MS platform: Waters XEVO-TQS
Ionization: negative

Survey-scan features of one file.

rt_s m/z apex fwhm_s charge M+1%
237 212.417 1.1e7 132 - -
237 313.054 2.9e6 82 - -
237 295.065 2.8e6 108 - -
237 223.172 2.5e6 24 - -
237 306.012 2.2e6 53 - -
240 303.451 4.5e6 103 - -
240 314.270 3.3e6 58 - -
240 225.349 2.4e6 74 - -
240 298.458 2.2e6 24 - -
242 204.030 1.7e7 224 - -
242 303.836 6.0e6 92 - -
242 201.086 6.0e6 76 - -
242 303.772 5.2e6 129 - -
242 200.701 4.6e6 50 - -
242 314.718 3.7e6 126 - -
242 200.573 3.4e6 90 - -
242 208.192 2.9e6 55 - -
242 218.883 2.6e6 26 - -
245 203.902 2.0e7 237 - -
245 203.518 1.7e7 124 - -
245 201.022 6.4e6 61 - -
245 201.150 6.1e6 34 - -
245 200.894 5.7e6 79 - -
245 200.765 5.0e6 87 - -
245 312.606 4.6e6 74 - -
245 201.278 4.2e6 95 - -
245 301.595 3.2e6 119 - -
245 151.341 2.5e6 37 - -
245 297.306 2.2e6 16 - -
248 206.207 7.3e6 111 - -
248 292.825 5.0e6 47 - -
248 301.467 4.3e6 58 - -
248 200.509 3.6e6 47 - -
248 305.948 3.6e6 53 - -
248 301.851 3.1e6 47 - -
248 146.731 3.0e6 42 - -
250 200.829 5.1e6 45 - -
250 179.447 2.5e6 84 - -
250 298.714 2.4e6 34 - -
253 201.214 5.3e6 61 - -
